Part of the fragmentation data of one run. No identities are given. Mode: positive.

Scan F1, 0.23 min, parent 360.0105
(97.0279,13),(98.9747,7),(119.0165,10),(127.0386,7),(140.0226,7),(143.0023,7),(146.0225,6),(152.0223,12),(153.0292,6),(155.0271,6),(158.9957,14),(161.0281,13),(170.0334,11),(170.9951,11),(177.0054,10),(182.0338,26),(182.9957,6),(189.0067,13),(191.0383,100),(200.0434,41),(201.0067,20),(219.0161,19),(237.0266,10),(261.0269,33),(263.0598,11),(272.0651,14),(279.0383,58),(321.0476,8)

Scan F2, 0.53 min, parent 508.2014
(120.0801,100),(121.0841,13),(131.0501,4),(149.0588,5),(163.0583,6),(166.0856,97),(167.0902,14),(261.0332,8),(365.1022,7)

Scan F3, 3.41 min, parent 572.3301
(70.0661,8),(110.0722,28),(159.1116,7),(183.1483,100),(184.1514,12),(205.1169,15),(211.1434,70),(252.1098,25),(282.1800,26),(308.1859,23),(308.6875,9),(325.1866,8),(334.1836,12),(365.2034,63),(365.7085,39),(366.2072,8),(377.2237,8),(379.1703,10),(413.7318,19),(414.2346,14),(448.2301,15),(456.2787,14),(456.7730,12),(470.2650,11),(478.3008,14),(519.2682,22),(545.2870,8),(572.3337,10)

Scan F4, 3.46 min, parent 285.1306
(115.0506,5),(135.0447,10),(143.0492,11),(171.0411,8),(201.0536,17),(285.1299,100)

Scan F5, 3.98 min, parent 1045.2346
(132.0767,36),(169.1332,27),(197.1282,26),(243.1080,100),(280.1650,25),(298.1764,37),(355.1227,21),(372.1513,76),(415.2543,22),(426.2343,31),(485.2365,68),(572.3292,41),(572.8308,33),(598.3191,29),(644.8375,41),(645.3391,25),(687.3824,25),(701.3773,36),(711.4067,22),(729.4016,28),(782.9061,33),(783.4128,39),(784.9419,52),(785.4443,42),(785.9470,23),(862.4777,42),(863.4760,20),(933.5195,20)

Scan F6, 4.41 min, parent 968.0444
(136.0749,64),(169.1333,73),(183.1487,40),(197.1275,79),(226.1174,33),(230.1119,36),(252.1070,35),(280.1648,61),(282.1794,41),(298.1757,35),(316.1874,32),(325.1847,41),(365.2056,33),(426.2360,72),(448.2279,49),(522.7950,100),(523.2930,63),(523.7953,33),(603.3473,50),(608.3754,50),(659.8882,37),(660.3936,37),(721.4602,52),(729.4036,54),(735.9130,32),(763.4128,71),(764.4119,43),(834.4470,34)

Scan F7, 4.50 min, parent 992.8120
(136.0747,54),(169.1332,100),(183.1489,40),(197.1283,89),(205.1180,69),(211.1432,41),(230.1134,41),(280.1648,66),(282.1800,31),(298.1747,50),(325.1880,57),(365.2047,40),(396.2225,46),(424.2548,33),(426.2369,59),(448.2306,42),(495.2933,47),(509.3085,38),(572.3289,81),(572.8299,60),(603.3480,49),(603.8488,31),(608.3761,46),(659.8903,33),(721.4572,35),(729.4049,50),(834.5447,33),(862.4764,67)

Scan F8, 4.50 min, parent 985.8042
(136.0751,44),(143.1174,44),(169.1326,67),(171.1134,34),(183.1507,24),(197.1279,55),(211.1450,28),(230.1124,46),(268.1623,26),(280.1631,52),(282.1788,34),(298.1743,29),(325.1870,100),(365.2040,27),(396.2251,74),(413.7350,27),(426.2326,61),(448.2294,27),(470.2719,25),(509.3103,68),(510.3066,27),(522.7933,83),(523.2928,47),(566.3286,28),(622.3940,37),(729.4092,39),(763.4070,58),(834.4503,29)

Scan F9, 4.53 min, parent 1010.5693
(136.0747,26),(143.1164,30),(169.1324,58),(183.1471,35),(197.1270,59),(205.1174,66),(211.1420,25),(230.1120,32),(280.1649,62),(282.1805,40),(298.1749,36),(325.1875,71),(396.2241,50),(408.2242,25),(426.2341,52),(456.2744,22),(470.2721,22),(509.3080,45),(566.3295,29),(572.3292,100),(572.8300,58),(573.3323,25),(622.3901,41),(679.4164,26),(729.4056,32),(862.4766,57),(863.4802,26),(933.5168,32)

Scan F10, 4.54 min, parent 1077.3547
(136.0748,35),(169.1325,41),(197.1281,49),(205.1180,50),(211.1430,31),(230.1131,35),(280.1643,58),(282.1789,28),(298.1762,53),(415.2513,30),(417.2332,57),(426.2340,57),(438.2478,69),(448.2296,34),(473.7790,47),(530.3177,44),(572.3286,100),(572.8312,51),(686.8800,26),(691.3524,25),(729.4061,36),(772.4365,25),(784.9425,41),(785.4448,45),(833.4637,33),(862.4788,64),(863.4814,31),(933.5189,28)

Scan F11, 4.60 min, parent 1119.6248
(86.0951,7),(183.1486,14),(185.1640,12),(198.1235,10),(211.1422,9),(213.1587,10),(226.1178,63),(227.1211,9),(310.2125,13),(323.1715,13),(327.1660,7),(341.1809,100),(342.1811,17),(354.1734,7),(436.2528,9),(440.2520,11),(453.2473,7),(511.2860,16),(533.3099,9),(552.3189,9),(624.3725,12),(696.4106,8),(887.4775,13),(905.4821,16),(906.4822,7),(1051.5969,14),(1052.5945,12),(1059.6182,9)

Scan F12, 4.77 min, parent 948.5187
(110.0704,19),(157.0974,12),(183.1470,35),(185.0908,28),(187.1430,15),(198.1236,14),(211.1446,66),(217.1327,13),(226.1169,26),(242.1153,11),(245.1279,18),(268.1277,90),(268.1628,10),(269.1322,16),(286.1397,100),(287.1423,16),(324.2294,12),(326.2065,34),(353.2166,16),(371.2263,31),(381.2123,77),(382.2137,11),(399.2231,55),(439.2944,10),(507.2224,35),(732.3406,11),(845.4173,14),(948.5194,60)

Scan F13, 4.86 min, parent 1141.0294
(101.0709,19),(183.1489,63),(205.1165,23),(211.1416,33),(226.1175,100),(323.1717,55),(327.1656,39),(354.1782,42),(355.2354,40),(426.2349,24),(436.2541,52),(440.2490,20),(453.2475,22),(511.2857,67),(572.3301,41),(572.8342,26),(624.3698,70),(625.3750,32),(696.4102,20),(697.3710,31),(744.4262,20),(784.9477,20),(785.4439,23),(862.4808,24),(946.5301,29),(1051.5996,66),(1052.6006,38),(1059.6248,21)

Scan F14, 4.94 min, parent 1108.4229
(183.1476,12),(198.1221,8),(211.1410,8),(226.1179,57),(227.1205,7),(230.1081,4),(323.1687,6),(327.1661,9),(328.1522,5),(345.1756,100),(346.1795,19),(408.2632,12),(436.2590,25),(437.2608,12),(555.3126,12),(556.3225,5),(598.2992,6),(640.3745,6),(640.8815,8),(697.3795,5),(780.4289,20),(781.4276,7),(1015.8353,4)

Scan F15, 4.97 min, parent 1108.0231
(183.1480,12),(198.1230,7),(211.1457,10),(226.1171,49),(227.1179,6),(230.1138,4),(248.1217,6),(323.1728,8),(327.1648,8),(328.1556,6),(339.2019,6),(345.1765,100),(346.1800,20),(408.2622,9),(436.2560,37),(437.2590,10),(470.2406,5),(555.3128,13),(556.3165,6),(598.3032,7),(640.3828,5),(640.8835,5),(697.3697,7),(780.4260,17),(781.4279,10),(893.4767,5)

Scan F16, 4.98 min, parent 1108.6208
(70.0657,6),(115.0858,5),(183.1478,12),(198.1219,12),(211.1432,8),(226.1181,59),(227.1193,8),(257.1206,4),(323.1723,8),(327.1628,7),(328.1487,6),(339.2077,7),(345.1758,100),(346.1796,18),(388.1638,4),(408.2582,10),(409.2644,4),(436.2555,36),(437.2565,9),(444.2373,4),(470.2397,5),(555.3119,15),(598.3032,5),(640.3802,6),(640.8816,5),(697.3658,6),(780.4285,21),(781.4315,10)

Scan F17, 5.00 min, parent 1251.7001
(183.1498,5),(226.1180,26),(309.1570,4),(323.1714,20),(327.1659,8),(341.1845,11),(436.2547,14),(438.2342,100),(439.2373,24),(440.2436,8),(470.2395,6),(511.2874,9),(551.3196,4),(598.3052,5),(624.3752,9),(697.3723,5),(834.5019,5),(946.5390,5),(1059.6145,10),(1060.6257,7)

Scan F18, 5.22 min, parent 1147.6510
(155.1173,24),(169.1348,15),(183.1480,46),(197.1261,25),(198.1243,17),(203.1201,64),(211.1433,43),(226.1175,100),(231.1154,23),(309.1573,16),(323.1698,37),(327.1663,20),(354.1775,19),(418.7639,15),(436.2550,56),(437.2577,18),(453.2486,16),(470.2438,20),(511.2863,31),(598.3047,30),(624.3723,38),(697.3698,22),(836.5281,19),(862.4798,21),(946.5352,17),(1059.6241,29),(1143.6523,26),(1144.6487,18)

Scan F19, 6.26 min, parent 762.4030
(122.0593,11),(140.0707,6),(152.0703,21),(188.0914,5),(220.0363,10),(276.0602,12),(438.2979,10),(516.3080,100),(517.3125,30),(518.3183,7),(546.3198,16),(547.3198,5),(564.3309,8),(726.3795,5)

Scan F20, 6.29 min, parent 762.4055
(122.0593,10),(140.0692,11),(152.0708,7),(184.0734,15),(188.0934,4),(220.0364,14),(276.0623,20),(438.2963,5),(516.3080,100),(517.3116,34),(518.3163,5),(546.3224,14)

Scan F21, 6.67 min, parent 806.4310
(122.0589,6),(140.0694,9),(152.0697,27),(188.0902,6),(206.1019,4),(220.0363,11),(294.0748,6),(341.3051,83),(342.3090,19),(482.3210,7),(542.3242,18),(543.3231,5),(560.3340,100),(561.3378,38),(562.3408,8),(590.3461,16),(591.3474,5),(608.3568,13),(609.3605,5),(770.4066,8),(771.4139,5),(788.4234,4),(806.4285,10)

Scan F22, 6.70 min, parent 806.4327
(122.0602,5),(140.0697,7),(152.0700,8),(170.0819,5),(188.0910,6),(220.0350,7),(294.0718,5),(341.3043,71),(342.3061,11),(350.1404,4),(482.3279,5),(542.3245,23),(560.3342,100),(561.3381,36),(562.3368,9),(572.3349,6),(590.3417,16),(591.3505,7),(608.3491,8),(609.3610,4),(770.4042,4),(806.4292,10)

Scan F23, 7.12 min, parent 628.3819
(325.2345,100),(326.2371,19),(341.3044,10),(574.3498,6)

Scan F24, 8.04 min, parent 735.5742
(140.0695,8),(184.0719,100),(185.0727,5),(349.2036,5),(379.2834,11),(617.5115,14)

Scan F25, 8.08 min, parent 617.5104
(289.9415,2),(331.9544,3),(333.9496,2),(334.1691,2),(335.1652,9),(351.9579,3),(353.9554,2),(393.9709,7),(413.9759,4),(415.9704,5),(455.9864,7),(457.9865,2),(475.9916,7),(477.9886,12),(540.0053,39),(541.0172,2),(558.0162,12),(615.5126,4),(617.5110,100)

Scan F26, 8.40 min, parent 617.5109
(125.9905,1),(289.9416,2),(331.9512,2),(351.9604,3),(353.9564,2),(393.9692,5),(413.9764,4),(415.9703,3),(455.9883,6),(457.9847,2),(475.9929,6),(477.9883,11),(540.0057,30),(558.0169,11),(617.5115,100)

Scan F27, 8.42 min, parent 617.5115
(125.9914,2),(289.9432,2),(291.9352,2),(329.9608,2),(331.9531,4),(351.9567,2),(353.9579,2),(393.9705,8),(395.9679,1),(413.9748,5),(415.9724,4),(455.9889,6),(457.9841,1),(475.9939,8),(477.9889,16),(540.0045,32),(541.0093,2),(558.0164,13),(617.5115,100)

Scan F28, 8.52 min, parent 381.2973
(112.0275,4),(131.0006,5),(132.9978,4),(143.0002,7),(152.9959,4),(153.0215,3),(154.9888,4),(157.0138,3),(159.0063,5),(167.0339,6),(169.0080,5),(171.0013,4),(171.0324,4),(174.9902,9),(176.9872,5),(181.0548,7),(183.0446,4),(185.0101,19),(185.0484,3),(187.0023,10),(189.0063,12),(198.9986,5),(199.0254,5),(201.0011,4),(203.0203,5),(205.0144,5),(337.1666,3),(381.2969,100)

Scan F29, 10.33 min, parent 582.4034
(582.4025,100)

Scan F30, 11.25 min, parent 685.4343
(685.4369,100)

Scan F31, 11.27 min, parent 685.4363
(685.2978,2),(685.4365,100)

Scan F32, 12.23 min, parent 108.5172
(57.9365,100),(59.9316,43),(88.0043,73),(97.0120,50),(99.9470,37),(101.9484,66),(102.9559,33)

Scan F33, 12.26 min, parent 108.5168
(57.9371,35),(72.9369,12),(87.0040,46),(88.0044,37),(90.9468,35),(96.0064,15),(97.0099,21),(97.9533,12),(99.9473,100),(100.9405,11),(101.9481,21)

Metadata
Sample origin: Homo sapiens
MS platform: maXis
Preparation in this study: Milk extracted with ethanol; C18 reversed-phase UPLC on a Bruker maXis Impact, positive mode LC-MS/MS.
Study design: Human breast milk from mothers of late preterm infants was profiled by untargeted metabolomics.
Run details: extract: ethanol; clinical group: healthy; material: breast milk; method: C18 RP-UPLC, positive mode, Bruker maXis Impact
MassIVE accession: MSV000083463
